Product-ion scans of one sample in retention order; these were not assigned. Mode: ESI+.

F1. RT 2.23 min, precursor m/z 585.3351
(226.1192, 100)  (472.2381, 71)  (355.1605, 57)  (357.1826, 42)  (468.2466, 42)  (339.1934, 35)  (211.1468, 35)  (375.1897, 26)  (198.1304, 24)  (321.2011, 23)  (183.1528, 19)  (585.3328, 19)  (115.0918, 18)  (358.1716, 17)

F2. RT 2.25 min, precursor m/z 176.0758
(159.0694, 100)  (130.0663, 21)  (160.0721, 15)  (158.0608, 15)  (176.0724, 12)  (120.0436, 9)  (144.0462, 5)  (103.0559, 4)  (92.0469, 4)  (131.0699, 3)  (106.0670, 3)  (77.0381, 2)  (134.0631, 2)  (162.0613, 2)

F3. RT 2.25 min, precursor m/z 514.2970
(415.2171, 100)  (284.1254, 99)  (155.0822, 51)  (243.1303, 31)  (197.1302, 29)  (318.1637, 21)  (229.1528, 20)  (159.0735, 18)  (187.0727, 18)  (254.1485, 17)  (401.1979, 16)  (169.1334, 16)  (302.1384, 16)  (383.1954, 15)

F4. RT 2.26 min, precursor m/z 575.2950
(217.1345, 100)  (428.2144, 97)  (331.1608, 59)  (226.1202, 40)  (245.1286, 40)  (120.0813, 20)  (216.0979, 19)  (429.2191, 14)  (323.1675, 14)  (115.0878, 12)  (218.1403, 12)  (198.1251, 10)  (246.1279, 9)  (332.1608, 8)

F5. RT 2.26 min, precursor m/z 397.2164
(229.1565, 100)  (266.1277, 21)  (110.0745, 21)  (143.1174, 18)  (183.1472, 14)  (70.0663, 14)  (217.1154, 14)  (155.0917, 12)  (296.1577, 9)  (230.1494, 9)  (162.1078, 9)  (209.1334, 7)  (221.0988, 5)  (158.0513, 5)

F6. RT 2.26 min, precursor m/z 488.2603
(244.1298, 100)  (217.1353, 76)  (341.1826, 62)  (245.1274, 41)  (70.0651, 41)  (120.0838, 37)  (246.1199, 25)  (147.0784, 23)  (211.1430, 16)  (342.1917, 12)  (227.1028, 11)  (136.0777, 8)  (233.1316, 8)  (279.1363, 7)

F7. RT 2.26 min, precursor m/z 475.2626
(197.1309, 100)  (233.1302, 74)  (261.1253, 60)  (169.1315, 33)  (136.0774, 31)  (376.1892, 26)  (70.0654, 22)  (116.0724, 21)  (234.1380, 20)  (279.1390, 19)  (262.1229, 18)  (280.1418, 17)  (360.1913, 16)  (120.0836, 14)

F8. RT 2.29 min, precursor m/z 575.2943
(217.1355, 100)  (428.2153, 97)  (331.1649, 81)  (245.1300, 49)  (226.1215, 34)  (234.1109, 15)  (70.0652, 15)  (120.0811, 12)  (429.2190, 12)  (314.1378, 10)  (216.0977, 9)  (218.1318, 8)  (227.1192, 8)  (470.2418, 8)

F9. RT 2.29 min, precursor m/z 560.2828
(245.1157, 100)  (169.0971, 40)  (141.1025, 21)  (316.1693, 10)  (392.1834, 9)  (246.1214, 9)  (217.1366, 9)  (120.0845, 8)  (70.0688, 5)  (298.1527, 5)  (170.1026, 4)  (560.2766, 4)  (393.1906, 3)  (489.2367, 3)

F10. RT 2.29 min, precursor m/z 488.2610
(341.1833, 100)  (244.1319, 85)  (217.1350, 56)  (245.1282, 42)  (147.0803, 31)  (120.0824, 22)  (342.1833, 17)  (233.1336, 13)  (218.1371, 9)  (227.1060, 9)  (246.1225, 7)  (136.0796, 5)  (211.1447, 5)  (343.1843, 5)

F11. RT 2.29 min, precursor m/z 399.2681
(229.1575, 100)  (213.1253, 12)  (203.0849, 11)  (86.0952, 10)  (167.0797, 9)  (218.1234, 9)  (158.0915, 9)  (148.0615, 8)  (215.1400, 8)  (320.1924, 8)  (70.0674, 7)  (249.1774, 7)  (143.1203, 7)  (285.1320, 7)

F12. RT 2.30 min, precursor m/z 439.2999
(229.1569, 100)  (326.2103, 82)  (183.1501, 78)  (211.1446, 68)  (213.1246, 52)  (212.1455, 26)  (86.0965, 24)  (116.0735, 13)  (214.1340, 12)  (230.1557, 12)  (70.0683, 12)  (201.1456, 12)  (327.2156, 11)  (343.1861, 10)

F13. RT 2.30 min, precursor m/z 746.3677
(244.1679, 100)  (229.1518, 41)  (217.1307, 39)  (356.1260, 18)  (360.1869, 18)  (226.1546, 18)  (259.0761, 18)  (415.2209, 15)  (503.1942, 15)  (682.3510, 15)  (167.0797, 13)  (195.0809, 13)  (391.2276, 12)  (70.0652, 12)

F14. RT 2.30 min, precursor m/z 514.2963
(415.2196, 100)  (229.1554, 84)  (187.0717, 60)  (155.0835, 41)  (284.1294, 40)  (243.1392, 37)  (159.0833, 29)  (318.1693, 27)  (302.1443, 23)  (285.1295, 18)  (215.1380, 17)  (169.1248, 17)  (256.1313, 17)  (213.1202, 16)

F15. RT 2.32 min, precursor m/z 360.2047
(229.1577, 100)  (70.0662, 14)  (230.1591, 12)  (104.0541, 10)  (183.1520, 7)  (201.1096, 4)  (181.1022, 3)  (263.1420, 2)  (153.1042, 2)  (213.1293, 2)

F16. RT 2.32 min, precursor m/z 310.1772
(244.1669, 100)  (217.1330, 83)  (70.0658, 52)  (120.0843, 46)  (147.1146, 44)  (130.0874, 30)  (226.1557, 30)  (300.1708, 25)  (245.1437, 20)  (209.1325, 18)  (129.1039, 18)  (227.1361, 17)  (104.0530, 13)  (125.0750, 13)

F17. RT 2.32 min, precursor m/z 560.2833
(245.1159, 100)  (169.0992, 32)  (141.1038, 17)  (246.1217, 13)  (217.1340, 10)  (392.1844, 10)  (316.1661, 8)  (120.0824, 6)  (70.0665, 5)  (170.1000, 4)  (298.1604, 4)  (247.1184, 3)  (360.1960, 2)

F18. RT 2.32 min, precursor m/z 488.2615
(244.1304, 100)  (217.1348, 63)  (341.1835, 62)  (245.1256, 38)  (147.0774, 31)  (70.0653, 22)  (120.0830, 19)  (233.1295, 17)  (261.1241, 13)  (342.1907, 9)  (246.1354, 9)  (211.1421, 8)  (98.0583, 7)  (218.1377, 7)

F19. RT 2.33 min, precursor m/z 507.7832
(217.1186, 100)  (314.1753, 92)  (181.0973, 59)  (363.1810, 56)  (218.1221, 51)  (266.1253, 43)  (346.1562, 41)  (328.1685, 34)  (191.0820, 33)  (110.0699, 33)  (237.1170, 25)  (328.7007, 25)  (125.0758, 22)  (474.2211, 22)

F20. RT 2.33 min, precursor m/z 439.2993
(229.1570, 100)  (211.1469, 78)  (183.1526, 75)  (326.2108, 73)  (230.1576, 27)  (213.1242, 25)  (86.0968, 20)  (212.1453, 17)  (70.0653, 16)  (327.2164, 15)  (245.1196, 14)  (127.0553, 13)  (184.1498, 13)  (126.0514, 12)

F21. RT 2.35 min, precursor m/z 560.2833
(245.1160, 100)  (169.0985, 36)  (141.1038, 19)  (246.1187, 14)  (217.1331, 9)  (392.1836, 8)  (120.0833, 7)  (316.1696, 5)  (170.0983, 4)  (298.1569, 4)  (70.0648, 4)  (560.2767, 3)  (360.1917, 3)  (263.1396, 2)

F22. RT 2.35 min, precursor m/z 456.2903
(357.2163, 100)  (226.1216, 75)  (243.1382, 68)  (242.1503, 59)  (340.1920, 37)  (197.1322, 34)  (263.1412, 31)  (169.1351, 26)  (260.1604, 26)  (70.0685, 20)  (358.2162, 20)  (198.1266, 19)  (115.0903, 17)  (244.1356, 15)

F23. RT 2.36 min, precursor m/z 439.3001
(211.1469, 100)  (183.1517, 86)  (229.1581, 61)  (326.2108, 56)  (70.0658, 16)  (327.2164, 14)  (213.1274, 14)  (86.0978, 12)  (324.2333, 11)  (230.1570, 10)  (98.0599, 10)  (184.1492, 8)  (116.0668, 7)  (212.1449, 7)

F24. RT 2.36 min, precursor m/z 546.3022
(233.1311, 100)  (261.1275, 94)  (376.1936, 35)  (262.1305, 18)  (234.1352, 16)  (226.1162, 16)  (201.1279, 15)  (279.1379, 14)  (136.0763, 14)  (143.1300, 14)  (116.0717, 14)  (197.1281, 13)  (314.1711, 13)  (169.1294, 13)

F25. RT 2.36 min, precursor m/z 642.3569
(472.2394, 100)  (226.1209, 82)  (355.1624, 34)  (198.1267, 16)  (375.1902, 15)  (185.1728, 13)  (227.1178, 12)  (229.1218, 11)  (241.0845, 11)  (473.2507, 11)  (525.2737, 10)  (412.1944, 8)  (244.1357, 8)  (314.1701, 8)

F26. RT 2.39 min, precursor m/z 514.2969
(229.1551, 100)  (230.1629, 12)  (159.0771, 11)  (187.0731, 9)  (70.0642, 8)  (183.1508, 5)  (72.0802, 5)  (241.1257, 4)  (213.1247, 4)  (258.1415, 3)  (245.1240, 3)  (301.1296, 3)  (415.2256, 3)  (215.1403, 2)

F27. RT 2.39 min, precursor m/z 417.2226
(155.0818, 100)  (127.0885, 54)  (120.0831, 23)  (156.0854, 12)  (263.1419, 12)  (302.1465, 11)  (116.0736, 10)  (70.0645, 9)  (202.1125, 8)  (229.1612, 8)  (217.1356, 7)  (187.1073, 7)  (211.1420, 7)  (275.1363, 7)

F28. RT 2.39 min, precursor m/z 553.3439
(229.1549, 100)  (212.1065, 37)  (183.1507, 25)  (440.2497, 24)  (211.1464, 20)  (325.1924, 18)  (309.1449, 12)  (326.1764, 9)  (343.2032, 8)  (230.1501, 8)  (308.1655, 8)  (167.0802, 7)  (307.1799, 7)  (245.1276, 7)

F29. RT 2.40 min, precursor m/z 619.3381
(244.1682, 100)  (376.1705, 55)  (619.3341, 41)  (391.2334, 34)  (201.1062, 29)  (217.1367, 27)  (488.2895, 24)  (104.0549, 24)  (129.1038, 23)  (358.1536, 22)  (209.1245, 19)  (202.1052, 17)  (120.0875, 15)  (229.1097, 15)

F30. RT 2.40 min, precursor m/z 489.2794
(211.1425, 100)  (136.0760, 98)  (233.1298, 89)  (261.1252, 77)  (183.1503, 71)  (116.0723, 57)  (279.1378, 51)  (245.1319, 46)  (244.1335, 22)  (86.0948, 22)  (376.1877, 21)  (234.1343, 18)  (263.1390, 16)  (120.0845, 16)

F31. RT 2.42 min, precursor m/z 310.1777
(217.1349, 100)  (244.1671, 90)  (120.0818, 45)  (147.1127, 36)  (70.0655, 34)  (104.0549, 33)  (130.0864, 22)  (129.1039, 19)  (226.1557, 19)  (300.1762, 17)  (84.0823, 17)  (218.1333, 10)  (209.1282, 9)  (227.1411, 6)

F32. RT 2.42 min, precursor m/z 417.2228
(155.0826, 100)  (127.0879, 45)  (217.1348, 18)  (120.0831, 10)  (70.0656, 10)  (116.0754, 9)  (302.1570, 6)  (156.0848, 6)  (284.1503, 4)  (244.1632, 4)  (188.0765, 2)  (199.1141, 2)  (274.1541, 2)

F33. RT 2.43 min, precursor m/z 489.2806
(211.1463, 100)  (233.1300, 89)  (183.1506, 73)  (261.1264, 67)  (136.0768, 48)  (279.1362, 45)  (234.1327, 19)  (70.0655, 18)  (376.1946, 16)  (116.0706, 14)  (263.1378, 13)  (262.1297, 10)  (374.2051, 8)  (86.0980, 8)

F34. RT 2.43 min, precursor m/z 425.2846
(211.1474, 100)  (183.1505, 42)  (169.1354, 36)  (197.1302, 29)  (116.0726, 20)  (215.1413, 16)  (70.0653, 12)  (98.0633, 8)  (86.0967, 7)  (212.1546, 7)  (126.0586, 7)  (312.1875, 5)  (310.2159, 5)  (87.1037, 4)

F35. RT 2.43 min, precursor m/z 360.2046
(229.1571, 100)  (120.0830, 28)  (230.1540, 26)  (201.1207, 21)  (217.1380, 19)  (213.1290, 16)  (156.1025, 15)  (70.0653, 14)  (86.1013, 13)  (116.0705, 12)  (185.0988, 11)  (211.0742, 10)  (155.1166, 10)  (197.0702, 10)

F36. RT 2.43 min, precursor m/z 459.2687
(263.1399, 100)  (360.1925, 63)  (169.1340, 27)  (197.1273, 16)  (264.1486, 16)  (361.2006, 12)  (358.1926, 11)  (195.1110, 9)  (126.0610, 9)  (348.1880, 7)  (207.1018, 7)  (229.1629, 7)  (195.9994, 5)  (181.0883, 5)

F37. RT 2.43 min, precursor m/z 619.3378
(244.1686, 100)  (376.1694, 32)  (229.1086, 27)  (120.0814, 23)  (391.2426, 22)  (245.1678, 21)  (147.1113, 19)  (488.2898, 19)  (129.1083, 13)  (240.1750, 13)  (226.1552, 12)  (201.1088, 11)  (217.1347, 11)  (212.1127, 9)

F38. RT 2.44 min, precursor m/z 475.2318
(229.1567, 100)  (171.0784, 26)  (219.0823, 18)  (159.0953, 15)  (230.1581, 14)  (70.0707, 11)  (116.0738, 8)  (332.1187, 7)  (167.0838, 7)  (273.1945, 6)  (164.0373, 6)  (88.0401, 6)  (123.0425, 6)  (102.0557, 6)

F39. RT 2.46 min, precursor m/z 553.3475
(229.1579, 100)  (212.1061, 30)  (325.1888, 22)  (440.2520, 20)  (211.1459, 18)  (309.1486, 17)  (183.1514, 11)  (230.1586, 10)  (326.1800, 9)  (343.2002, 8)  (267.1382, 8)  (184.1095, 8)  (167.0832, 7)  (195.0786, 6)

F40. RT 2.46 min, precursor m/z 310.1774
(244.1668, 100)  (217.1356, 59)  (120.0825, 40)  (84.0805, 40)  (70.0680, 37)  (147.1145, 30)  (104.0540, 25)  (227.1447, 22)  (226.1545, 22)  (209.1268, 21)  (130.0886, 20)  (153.0987, 17)  (245.1640, 14)  (105.0587, 13)

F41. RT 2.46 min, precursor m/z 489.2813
(211.1446, 100)  (233.1301, 92)  (261.1267, 73)  (183.1504, 66)  (136.0772, 50)  (279.1343, 29)  (376.1847, 26)  (116.0718, 23)  (263.1399, 19)  (245.1277, 14)  (70.0682, 14)  (86.0953, 12)  (262.1206, 12)  (374.2053, 9)

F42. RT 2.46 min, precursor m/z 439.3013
(326.2102, 100)  (229.1567, 90)  (183.1505, 70)  (211.1462, 55)  (70.0669, 14)  (327.2135, 12)  (230.1569, 11)  (86.0978, 9)  (212.1470, 9)  (116.0727, 8)  (184.1507, 5)  (98.0603, 4)  (324.2346, 4)  (126.0608, 3)

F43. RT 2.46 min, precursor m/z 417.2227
(155.0826, 100)  (127.0858, 60)  (120.0809, 13)  (302.1482, 10)  (128.0919, 9)  (217.1389, 8)  (257.1287, 7)  (274.1617, 7)  (245.1394, 6)  (112.0912, 6)  (233.0898, 6)  (277.1383, 6)  (116.0705, 6)  (207.0741, 5)

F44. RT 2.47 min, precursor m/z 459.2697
(263.1407, 100)  (360.1949, 61)  (197.1289, 22)  (169.1348, 22)  (264.1468, 14)  (361.1996, 13)  (70.0665, 8)  (98.0609, 5)  (229.1569, 4)  (126.0570, 4)  (195.1147, 3)  (362.2091, 3)  (265.1422, 3)

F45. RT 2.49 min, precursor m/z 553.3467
(229.1557, 100)  (212.1049, 49)  (309.1483, 26)  (440.2501, 24)  (325.1905, 20)  (211.1452, 19)  (230.1566, 13)  (183.1521, 13)  (343.2020, 12)  (326.1797, 12)  (184.1081, 11)  (167.0845, 10)  (195.0787, 9)  (239.1415, 9)

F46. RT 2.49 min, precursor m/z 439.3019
(229.1571, 100)  (326.2104, 90)  (183.1512, 48)  (211.1450, 38)  (327.2113, 17)  (70.0661, 12)  (86.0970, 9)  (230.1603, 8)  (212.1475, 7)  (98.0598, 6)  (126.0568, 6)  (184.1540, 4)  (116.0713, 3)  (195.1125, 3)

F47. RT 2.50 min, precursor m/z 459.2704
(263.1402, 100)  (360.1948, 92)  (197.1284, 25)  (169.1333, 25)  (361.1967, 16)  (264.1447, 10)  (70.0659, 8)  (170.1368, 5)  (229.1543, 4)  (195.1126, 4)  (362.1942, 3)  (98.0601, 3)  (166.0831, 3)  (348.1806, 3)

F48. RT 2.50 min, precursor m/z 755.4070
(229.1550, 100)  (212.1056, 60)  (440.2505, 57)  (213.1049, 17)  (441.2576, 13)  (230.1593, 13)  (309.1535, 13)  (211.1396, 13)  (244.1320, 9)  (183.1540, 7)  (195.0760, 6)  (413.2064, 6)  (86.0940, 6)  (527.2429, 6)

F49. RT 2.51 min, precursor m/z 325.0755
(190.0340, 100)  (172.0420, 77)  (146.0278, 52)  (180.0514, 34)  (120.0515, 27)  (191.0335, 17)  (103.0522, 17)  (124.0056, 15)  (132.0388, 15)  (91.0556, 14)  (147.0549, 14)  (188.1198, 13)  (211.0922, 13)  (164.0777, 13)

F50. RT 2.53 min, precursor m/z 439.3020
(229.1564, 100)  (326.2094, 91)  (183.1511, 51)  (211.1459, 38)  (70.0658, 14)  (327.2106, 14)  (230.1568, 13)  (98.0603, 9)  (86.0973, 9)  (212.1480, 4)  (195.1132, 4)  (184.1522, 3)  (126.0583, 3)  (116.0719, 3)

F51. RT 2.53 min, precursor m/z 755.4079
(229.1564, 100)  (440.2520, 94)  (212.1047, 86)  (441.2536, 18)  (230.1576, 13)  (213.1035, 11)  (343.1993, 10)  (184.1085, 8)  (527.2444, 7)  (309.1503, 7)  (316.1531, 7)  (510.2137, 6)  (195.0768, 6)  (423.2268, 6)

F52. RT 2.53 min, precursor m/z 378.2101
(229.1542, 100)  (70.0639, 76)  (212.1038, 58)  (167.0850, 47)  (86.0967, 46)  (184.1077, 43)  (203.0711, 39)  (195.0781, 32)  (175.0721, 31)  (264.1460, 30)  (157.0643, 30)  (183.1448, 30)  (316.1521, 29)  (309.1476, 29)

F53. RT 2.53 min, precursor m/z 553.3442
(229.1560, 100)  (326.2076, 32)  (212.1048, 22)  (325.1895, 21)  (230.1534, 15)  (244.1355, 15)  (183.1540, 13)  (264.1357, 12)  (201.1273, 12)  (327.2128, 11)  (440.2404, 10)  (195.0853, 10)  (343.1931, 9)  (307.1801, 9)

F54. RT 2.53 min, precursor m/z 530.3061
(229.1558, 100)  (155.0813, 37)  (127.0860, 17)  (286.1815, 16)  (284.1110, 15)  (383.2311, 13)  (245.1287, 12)  (217.1344, 12)  (230.1599, 11)  (240.1767, 8)  (368.1496, 8)  (268.1736, 7)  (371.2135, 6)  (302.1668, 6)

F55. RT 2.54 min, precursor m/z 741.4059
(230.1142, 100)  (512.2885, 55)  (741.3955, 35)  (337.2235, 34)  (484.2901, 31)  (365.2248, 24)  (252.1364, 20)  (120.0835, 18)  (594.3259, 18)  (155.0806, 17)  (183.1539, 13)  (284.1421, 13)  (213.0895, 13)  (485.3002, 11)

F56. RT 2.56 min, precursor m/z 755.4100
(229.1566, 100)  (440.2516, 85)  (212.1056, 77)  (441.2533, 15)  (184.1084, 13)  (230.1601, 12)  (316.1505, 9)  (213.1089, 8)  (413.2062, 8)  (309.1483, 8)  (167.0827, 8)  (343.1974, 7)  (86.0971, 6)  (423.2262, 6)

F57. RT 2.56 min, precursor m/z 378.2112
(229.1560, 100)  (167.0819, 83)  (212.1045, 74)  (184.1096, 39)  (203.0649, 36)  (309.1450, 35)  (86.0992, 28)  (183.1466, 26)  (201.1233, 26)  (157.0611, 26)  (175.0710, 23)  (239.1441, 22)  (120.0825, 22)  (264.1469, 20)

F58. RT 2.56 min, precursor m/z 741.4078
(230.1149, 100)  (484.2915, 61)  (512.2862, 58)  (155.0819, 30)  (365.2212, 25)  (337.2307, 25)  (183.1485, 24)  (217.1327, 17)  (302.1478, 16)  (240.1744, 14)  (284.1397, 14)  (594.3243, 14)  (245.1317, 13)  (252.1392, 13)

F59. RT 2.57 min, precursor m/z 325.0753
(190.0357, 100)  (172.0458, 37)  (146.0294, 31)  (118.0349, 14)  (147.0263, 13)  (145.0751, 12)  (192.0423, 8)  (206.0293, 8)  (130.0540, 8)  (135.0291, 7)  (86.0951, 7)  (90.0366, 7)  (94.0663, 7)  (113.0783, 6)

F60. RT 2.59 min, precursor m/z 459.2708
(263.1418, 100)  (360.1934, 76)  (169.1341, 38)  (264.1451, 21)  (197.1308, 21)  (361.1938, 15)  (70.0657, 13)  (98.0621, 10)  (126.0570, 8)  (195.1202, 6)  (362.1933, 6)  (72.0816, 5)  (364.2258, 4)  (167.1273, 4)

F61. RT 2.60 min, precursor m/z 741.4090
(230.1165, 100)  (512.2914, 54)  (337.2250, 47)  (245.1292, 34)  (484.2945, 32)  (183.1499, 27)  (155.0874, 27)  (217.1353, 26)  (365.2153, 25)  (302.1513, 23)  (594.3229, 23)  (371.2161, 16)  (513.2883, 16)  (231.1149, 14)

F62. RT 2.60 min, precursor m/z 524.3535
(169.1347, 100)  (197.1301, 98)  (215.1411, 71)  (213.1608, 43)  (310.2142, 39)  (312.1931, 36)  (116.0749, 31)  (229.1560, 25)  (211.1458, 24)  (170.1400, 23)  (326.2152, 18)  (136.0831, 15)  (261.1301, 15)  (198.1341, 15)

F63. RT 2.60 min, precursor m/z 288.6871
(110.0729, 100)  (178.1353, 54)  (223.1574, 43)  (206.1300, 14)  (116.0714, 14)  (251.1530, 12)  (179.1398, 11)  (110.0155, 9)  (93.0445, 9)  (132.0462, 8)  (83.0614, 8)  (153.0670, 7)  (270.1997, 7)  (136.0533, 7)

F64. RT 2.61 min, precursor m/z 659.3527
(344.1841, 100)  (169.0979, 51)  (227.1065, 30)  (120.0824, 22)  (199.1111, 21)  (345.1873, 21)  (326.2094, 18)  (346.1725, 14)  (229.1284, 14)  (211.1414, 12)  (223.1604, 12)  (298.1570, 11)  (141.1054, 11)  (217.1293, 10)

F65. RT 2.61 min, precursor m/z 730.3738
(244.1687, 100)  (340.1349, 37)  (217.1340, 23)  (488.2862, 14)  (226.1562, 12)  (245.1691, 11)  (147.1158, 11)  (129.1055, 6)  (459.2104, 6)  (243.0858, 6)  (167.0929, 5)  (341.1458, 5)  (373.2309, 4)  (306.6853, 3)

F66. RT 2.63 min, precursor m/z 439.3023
(211.1466, 100)  (183.1517, 93)  (229.1566, 15)  (326.2097, 12)  (116.0724, 11)  (184.1549, 9)  (212.1488, 9)  (86.0974, 9)  (70.0665, 6)  (324.2282, 5)  (327.2113, 2)  (126.0567, 2)  (230.1609, 2)  (255.1721, 2)

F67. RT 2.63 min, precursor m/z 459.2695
(263.1396, 100)  (360.1938, 72)  (169.1352, 38)  (197.1326, 23)  (361.1942, 21)  (70.0668, 18)  (264.1451, 14)  (170.1396, 13)  (98.0628, 9)  (364.2246, 6)  (183.1438, 5)  (195.1118, 5)  (166.0909, 5)  (126.0602, 5)

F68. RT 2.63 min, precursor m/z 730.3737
(244.1673, 100)  (340.1320, 31)  (217.1340, 25)  (488.2874, 19)  (226.1586, 14)  (147.1145, 12)  (245.1667, 11)  (70.0661, 7)  (341.1381, 7)  (489.2874, 6)  (129.1003, 5)  (487.2020, 4)  (391.2361, 4)  (227.1550, 4)

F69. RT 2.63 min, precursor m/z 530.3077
(229.1565, 100)  (155.0812, 28)  (383.2300, 27)  (217.1351, 24)  (286.1764, 23)  (120.0819, 15)  (127.0879, 10)  (156.0864, 8)  (384.2362, 8)  (284.1438, 7)  (252.1371, 7)  (245.1304, 6)  (230.1566, 5)  (337.2274, 5)

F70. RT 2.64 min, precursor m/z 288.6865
(110.0737, 100)  (223.1574, 83)  (178.1355, 68)  (116.0736, 35)  (251.1538, 29)  (70.0671, 22)  (179.1376, 14)  (224.1618, 12)  (212.9301, 8)  (233.1441, 8)  (83.0590, 8)  (155.0909, 8)  (253.1577, 8)  (202.1107, 7)

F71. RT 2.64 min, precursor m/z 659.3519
(344.1844, 100)  (169.0974, 53)  (227.1017, 31)  (199.1079, 29)  (491.2546, 17)  (345.1892, 16)  (141.1012, 15)  (316.1686, 14)  (245.1180, 10)  (228.1085, 10)  (120.0854, 9)  (229.1282, 9)  (541.2499, 8)  (247.1291, 7)

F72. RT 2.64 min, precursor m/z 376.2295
(229.1559, 100)  (230.1595, 21)  (120.0798, 15)  (218.1290, 8)  (197.1191, 6)  (98.0582, 6)  (225.0881, 6)  (110.0690, 6)  (281.1423, 6)  (184.1481, 5)  (211.1205, 5)  (266.1913, 5)  (108.0522, 5)  (179.1205, 5)

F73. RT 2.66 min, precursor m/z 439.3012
(211.1470, 100)  (183.1516, 98)  (229.1574, 21)  (116.0724, 15)  (326.2100, 12)  (86.0970, 11)  (184.1532, 10)  (70.0661, 10)  (212.1517, 8)  (324.2285, 4)  (230.1592, 2)  (98.0621, 2)

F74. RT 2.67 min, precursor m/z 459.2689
(263.1389, 100)  (360.1956, 88)  (197.1301, 27)  (169.1347, 25)  (361.1927, 18)  (264.1406, 14)  (197.0709, 11)  (126.0564, 7)  (364.2269, 7)  (98.0582, 6)  (166.0926, 5)  (187.0871, 5)  (369.2274, 4)  (121.0776, 4)

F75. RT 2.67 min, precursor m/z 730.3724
(244.1664, 100)  (730.3625, 35)  (217.1311, 31)  (488.2742, 23)  (226.1570, 20)  (167.0832, 15)  (147.1124, 13)  (340.1337, 13)  (229.1506, 13)  (341.1367, 10)  (129.1037, 9)  (215.1402, 9)  (489.2931, 7)  (130.0906, 7)

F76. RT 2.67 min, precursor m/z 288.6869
(110.0733, 100)  (223.1560, 61)  (178.1350, 51)  (224.1604, 28)  (70.0672, 25)  (116.0724, 19)  (251.1532, 16)  (93.0492, 13)  (206.1303, 12)  (179.1259, 10)  (193.1362, 9)  (207.1590, 9)  (251.2345, 6)  (81.0498, 5)

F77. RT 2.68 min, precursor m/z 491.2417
(217.1343, 100)  (245.1290, 88)  (376.1776, 71)  (201.1066, 57)  (229.1030, 55)  (263.1436, 49)  (120.0843, 48)  (104.0565, 31)  (360.1906, 30)  (328.1686, 23)  (358.1606, 21)  (181.1000, 18)  (246.1291, 15)  (116.0738, 14)

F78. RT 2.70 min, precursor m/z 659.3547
(344.1852, 100)  (227.1044, 36)  (169.0988, 30)  (141.1035, 24)  (199.1096, 22)  (345.1857, 20)  (229.1186, 17)  (316.1679, 15)  (491.2516, 14)  (245.1261, 13)  (120.0824, 9)  (217.1354, 8)  (298.1569, 8)  (247.1312, 6)

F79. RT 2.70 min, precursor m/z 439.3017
(211.1468, 100)  (183.1514, 99)  (229.1577, 26)  (326.2148, 17)  (212.1481, 11)  (116.0720, 10)  (184.1526, 9)  (86.0985, 7)  (324.2284, 6)  (70.0670, 4)  (230.1577, 4)  (226.1555, 3)  (185.1574, 3)  (217.1353, 3)

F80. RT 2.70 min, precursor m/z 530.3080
(229.1566, 100)  (155.0832, 30)  (383.2303, 15)  (127.0891, 13)  (217.1355, 12)  (286.1764, 11)  (230.1610, 9)  (245.1309, 9)  (284.1450, 8)  (183.1515, 8)  (393.2168, 6)  (70.0671, 5)  (252.1345, 5)  (302.1457, 5)

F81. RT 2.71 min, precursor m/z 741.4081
(230.1156, 100)  (512.2878, 81)  (365.2212, 79)  (183.1515, 57)  (337.2269, 56)  (484.2932, 48)  (155.0819, 46)  (217.1355, 44)  (252.1341, 32)  (594.3190, 19)  (302.1497, 18)  (240.1677, 15)  (245.1333, 14)  (513.2910, 14)

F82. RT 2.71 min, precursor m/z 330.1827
(141.1046, 100)  (169.0973, 90)  (298.1570, 82)  (120.0825, 69)  (217.1338, 66)  (245.1293, 52)  (270.1666, 40)  (183.1145, 33)  (299.1609, 25)  (70.0696, 22)  (72.0816, 20)  (84.0449, 19)  (227.1163, 19)  (152.0967, 16)

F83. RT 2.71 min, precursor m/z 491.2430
(376.1726, 100)  (245.1301, 93)  (217.1338, 74)  (201.1080, 74)  (120.0827, 64)  (263.1409, 63)  (229.1024, 60)  (104.0530, 46)  (218.1408, 30)  (116.0740, 28)  (360.1968, 23)  (246.1400, 21)  (328.1679, 16)  (358.1640, 16)

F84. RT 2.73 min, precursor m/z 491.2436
(376.1689, 100)  (201.1075, 83)  (217.1353, 80)  (245.1286, 80)  (263.1431, 68)  (229.1033, 60)  (120.0800, 59)  (116.0709, 35)  (328.1640, 26)  (181.0983, 23)  (104.0526, 20)  (147.0782, 19)  (358.1585, 17)  (360.1997, 15)

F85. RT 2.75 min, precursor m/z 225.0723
(179.0604, 100)  (207.0574, 49)  (152.0512, 16)  (180.0651, 13)  (170.0655, 13)  (197.0713, 12)  (120.0417, 9)  (178.0302, 9)  (181.0855, 8)  (198.0748, 6)  (196.0819, 6)  (154.0385, 6)  (159.0868, 6)  (208.0564, 5)

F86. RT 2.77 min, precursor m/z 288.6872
(110.0731, 100)  (178.1367, 66)  (223.1574, 31)  (116.0694, 19)  (251.1514, 16)  (70.0667, 15)  (179.1390, 10)  (206.1271, 9)  (86.0995, 8)  (95.0597, 8)  (224.1626, 8)  (111.0705, 7)  (155.0983, 6)  (183.1516, 6)

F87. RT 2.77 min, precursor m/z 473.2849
(229.1574, 100)  (217.1337, 57)  (230.1567, 11)  (70.0653, 11)  (245.1364, 9)  (218.1373, 8)  (183.1470, 6)  (263.1358, 6)  (176.0374, 5)  (226.1606, 5)  (449.1785, 5)  (120.0853, 5)  (134.0904, 4)  (143.0785, 4)

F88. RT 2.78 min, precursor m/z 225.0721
(179.0608, 100)  (207.0558, 27)  (180.0652, 18)  (197.0702, 7)  (181.0710, 6)  (208.0598, 5)  (170.0757, 4)  (146.0690, 4)  (171.0497, 3)  (194.0765, 3)  (198.0753, 3)  (154.0488, 2)  (178.0559, 2)  (114.9502, 2)

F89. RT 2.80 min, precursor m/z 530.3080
(229.1573, 100)  (155.0829, 28)  (127.0885, 18)  (286.1794, 11)  (217.1354, 11)  (383.2302, 10)  (230.1609, 10)  (70.0657, 9)  (120.0831, 9)  (284.1422, 6)  (302.1496, 5)  (245.1328, 5)  (183.1542, 4)  (252.1346, 4)

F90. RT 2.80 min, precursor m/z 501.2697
(230.1138, 100)  (155.0831, 42)  (261.1276, 33)  (337.2231, 32)  (229.0983, 27)  (183.1518, 23)  (233.1262, 22)  (213.0878, 20)  (136.0762, 19)  (245.1304, 16)  (217.1391, 15)  (231.1162, 13)  (240.1714, 13)  (184.0802, 12)

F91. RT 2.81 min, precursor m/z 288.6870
(110.0724, 100)  (223.1564, 100)  (178.1366, 91)  (179.1369, 40)  (251.1539, 24)  (116.0688, 22)  (70.0656, 22)  (224.1634, 15)  (252.1550, 11)  (95.0648, 11)  (218.1332, 10)  (270.1813, 9)  (86.0975, 8)  (155.0895, 7)

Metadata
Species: Pseudomonas aeruginosa
Instrument: microTOF LC
Run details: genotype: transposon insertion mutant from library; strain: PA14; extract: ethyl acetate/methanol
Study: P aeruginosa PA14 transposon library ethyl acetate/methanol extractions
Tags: proteomics
Accession: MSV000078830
